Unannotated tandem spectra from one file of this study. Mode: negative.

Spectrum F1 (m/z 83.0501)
71.166(1.000)
69.030(0.374)
66.473(0.446)

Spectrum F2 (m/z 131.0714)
118.966(0.125)
70.023(0.417)
69.914(0.077)
69.889(0.136)
59.013(1.000)

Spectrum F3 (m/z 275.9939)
272.306(0.746)
271.885(0.705)
230.994(0.797)
197.071(0.746)
103.920(1.000)
92.922(0.667)

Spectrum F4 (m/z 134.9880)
98.813(0.383)
90.998(0.952)
87.473(0.416)
77.059(0.442)
71.696(1.000)
69.989(0.465)
67.286(0.411)
62.311(0.416)

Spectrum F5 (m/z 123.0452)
80.429(0.555)
75.684(0.532)
71.756(0.913)
71.748(1.000)
70.152(0.638)
61.398(0.657)
61.347(0.525)
56.603(0.572)
56.597(0.497)

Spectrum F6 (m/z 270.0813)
260.022(0.142)
208.019(0.268)
139.888(0.179)
99.926(1.000)
92.121(0.169)

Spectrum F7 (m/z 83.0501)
80.143(0.248)
80.033(0.278)
79.345(0.295)
74.354(0.271)
70.827(1.000)
62.058(0.269)
59.052(0.263)
57.438(0.277)

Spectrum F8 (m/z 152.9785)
152.979(0.160)
108.989(1.000)
69.933(0.251)
64.999(0.463)

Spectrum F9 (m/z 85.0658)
77.721(0.254)
70.799(1.000)

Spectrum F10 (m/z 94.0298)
94.030(0.410)
71.755(0.045)
71.750(0.035)
66.035(1.000)
58.516(0.030)
51.632(0.033)

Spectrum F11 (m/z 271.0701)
203.083(0.302)
81.900(0.143)
70.026(1.000)
52.112(0.147)

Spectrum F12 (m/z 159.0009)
115.076(1.000)
97.066(0.031)

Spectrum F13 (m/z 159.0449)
117.081(0.885)
115.076(1.000)

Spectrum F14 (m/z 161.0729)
148.160(0.080)
86.885(0.088)
85.429(0.080)
77.086(0.090)
69.342(1.000)
61.592(0.099)
51.395(0.091)

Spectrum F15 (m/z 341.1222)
341.122(0.039)
181.048(0.078)
159.066(1.000)
115.076(0.458)

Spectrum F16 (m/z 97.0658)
97.066(0.105)
95.050(0.292)
78.959(1.000)
69.034(0.035)

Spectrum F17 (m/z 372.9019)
297.088(0.556)
226.050(0.652)
174.956(1.000)
146.961(0.774)
58.921(0.703)
58.027(0.630)

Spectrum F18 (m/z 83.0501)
81.034(0.390)
71.758(0.688)
71.090(1.000)
70.278(0.375)
51.829(0.362)
50.618(0.311)

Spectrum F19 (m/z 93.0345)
93.035(1.000)
85.623(0.025)
70.824(0.098)
63.100(0.026)
58.735(0.023)
56.997(0.022)
53.158(0.024)

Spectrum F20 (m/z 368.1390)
368.138(0.261)
80.965(1.000)

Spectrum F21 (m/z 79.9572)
79.957(1.000)
75.026(0.007)
69.967(0.059)
59.023(0.007)

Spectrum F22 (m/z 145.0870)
134.876(0.121)
103.920(0.141)
100.933(0.338)
87.925(0.164)
68.888(0.120)
62.067(0.121)
59.013(1.000)

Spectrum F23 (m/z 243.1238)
226.839(0.582)
155.446(0.572)
90.631(0.563)
78.576(0.562)
71.754(0.808)
67.590(0.517)
61.387(0.512)
59.424(0.554)
59.013(1.000)
57.731(0.545)

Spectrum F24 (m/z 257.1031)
221.843(0.063)
219.845(0.052)
204.884(0.092)
202.887(0.522)
186.873(0.349)
184.877(1.000)
183.913(0.189)
154.960(0.054)
135.094(0.048)

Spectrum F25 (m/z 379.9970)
300.804(0.060)
153.937(0.058)
103.921(0.062)
82.068(0.061)
69.034(1.000)

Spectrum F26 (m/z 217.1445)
130.310(0.067)
99.925(0.085)
77.844(0.071)
69.180(1.000)

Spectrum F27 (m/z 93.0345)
93.035(1.000)
80.487(0.122)
77.382(0.097)
72.410(0.109)
71.758(0.141)
70.821(0.953)
69.453(0.113)
69.199(0.112)
64.278(0.100)
50.011(0.110)

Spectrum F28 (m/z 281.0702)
281.069(0.157)
263.062(0.037)
261.057(0.048)
253.020(0.457)
237.024(0.061)
225.025(0.085)
207.015(0.082)
199.095(0.053)
178.966(0.198)
114.951(0.154)
90.986(1.000)
80.965(0.470)
65.075(0.043)

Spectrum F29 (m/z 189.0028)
189.002(0.330)
143.865(0.052)
109.056(0.055)
107.050(1.000)
82.961(0.055)
81.953(0.231)

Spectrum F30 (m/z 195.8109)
195.811(0.327)
160.842(1.000)

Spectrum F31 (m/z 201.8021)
201.802(0.515)
166.833(0.274)
164.836(1.000)
70.024(0.151)
61.988(0.032)
59.013(0.106)

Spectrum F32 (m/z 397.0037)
187.007(1.000)
107.050(0.352)
79.957(0.131)
70.022(0.038)

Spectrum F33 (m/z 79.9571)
79.957(1.000)
76.792(0.021)
69.977(0.162)
63.986(0.022)

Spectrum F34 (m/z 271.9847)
229.015(0.156)
187.007(1.000)
185.876(0.101)
183.010(0.041)
170.889(0.450)
143.865(0.105)
141.886(0.577)
128.878(0.260)
107.050(0.952)
80.965(0.046)
79.957(0.355)

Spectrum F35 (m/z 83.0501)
81.034(0.768)
78.084(0.260)
77.813(0.260)
71.167(1.000)
55.385(0.286)

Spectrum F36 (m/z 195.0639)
195.064(0.084)
167.069(0.040)
160.842(1.000)
127.076(0.122)

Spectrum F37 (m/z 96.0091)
78.959(1.000)

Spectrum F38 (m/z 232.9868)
112.986(0.620)
97.012(1.000)
68.897(0.222)

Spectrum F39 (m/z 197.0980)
162.839(1.000)
160.842(0.370)
140.951(0.100)
112.956(0.035)
96.961(0.074)
96.087(0.129)
69.900(0.057)

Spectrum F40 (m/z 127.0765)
77.083(0.493)
71.751(1.000)
67.196(0.550)
60.351(0.439)
59.762(0.471)
59.234(0.463)
52.617(0.604)

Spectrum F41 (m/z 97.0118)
78.959(1.000)
68.941(0.755)
65.906(0.038)

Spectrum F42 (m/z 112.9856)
102.989(0.294)
99.926(0.089)
86.994(0.058)
69.006(1.000)
65.951(0.041)
63.982(0.055)
51.062(0.043)
51.026(0.120)

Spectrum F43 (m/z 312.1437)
312.143(1.000)
169.871(0.144)
148.048(0.203)
91.055(0.192)

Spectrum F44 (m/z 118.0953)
118.095(1.000)
101.091(0.050)
100.926(0.416)
86.107(0.062)
77.012(0.055)
69.925(0.342)

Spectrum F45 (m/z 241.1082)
221.924(0.756)
71.755(1.000)
65.385(0.651)
64.235(0.790)

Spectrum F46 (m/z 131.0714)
117.374(0.982)
71.748(0.960)
67.105(1.000)
63.626(0.977)

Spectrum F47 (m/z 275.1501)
172.318(0.161)
70.237(1.000)

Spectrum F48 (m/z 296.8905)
289.327(0.082)
142.355(0.076)
123.011(0.071)
97.138(0.097)
94.925(0.122)
90.181(0.074)
69.214(1.000)
60.221(0.077)
50.550(0.088)

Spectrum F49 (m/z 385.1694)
385.169(0.740)
96.960(1.000)

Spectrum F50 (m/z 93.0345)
93.034(1.000)
70.460(0.228)
54.640(0.055)
51.108(0.049)

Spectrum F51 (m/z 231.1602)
217.248(0.165)
180.674(0.188)
96.817(0.222)
83.605(0.198)
70.270(1.000)
67.827(0.173)

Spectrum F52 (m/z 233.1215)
154.948(1.000)
115.905(0.711)
91.083(0.714)
71.761(0.991)
66.688(0.672)

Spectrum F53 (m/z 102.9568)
102.957(0.036)
74.962(0.142)
69.532(1.000)
60.847(0.138)

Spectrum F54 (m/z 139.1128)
139.113(1.000)
97.145(0.087)
97.066(0.882)
89.477(0.064)
81.860(0.058)
81.672(0.054)
79.288(0.050)
77.485(0.053)
72.190(0.054)
69.821(0.329)
69.450(0.682)
57.789(0.060)

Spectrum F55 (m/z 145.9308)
142.105(0.030)
118.966(0.388)
118.897(0.035)
106.944(0.074)
103.920(0.085)
102.949(1.000)
101.941(0.152)
88.933(0.087)
87.925(0.567)
70.937(0.113)
58.958(0.923)
52.913(0.030)

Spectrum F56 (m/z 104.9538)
98.795(0.305)
95.665(0.297)
83.247(0.300)
78.377(0.335)
71.495(0.182)
70.223(1.000)
70.017(0.458)
69.091(0.195)
50.146(0.329)

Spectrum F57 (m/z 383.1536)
383.154(0.583)
96.960(1.000)

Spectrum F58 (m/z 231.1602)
197.887(0.694)
184.819(0.743)
92.405(0.766)
71.762(1.000)
69.409(0.693)
52.206(0.662)

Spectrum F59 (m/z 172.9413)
156.078(0.032)
131.083(1.000)

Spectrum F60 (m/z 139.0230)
139.023(1.000)
109.025(0.867)
108.021(0.068)

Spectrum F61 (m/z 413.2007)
413.201(0.726)
96.960(1.000)

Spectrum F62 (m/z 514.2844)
514.285(1.000)
432.025(0.009)
394.052(0.009)
291.226(0.007)
266.206(0.008)
258.894(0.009)
240.885(0.009)
225.214(0.008)
128.831(0.008)
124.007(0.012)
120.986(0.009)
120.156(0.008)
80.932(0.008)
72.959(0.009)
69.923(0.060)
68.940(0.184)
60.990(0.009)
53.028(0.008)

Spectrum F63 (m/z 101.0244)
89.582(0.214)
71.405(0.198)
70.503(1.000)
70.493(0.822)
56.353(0.241)
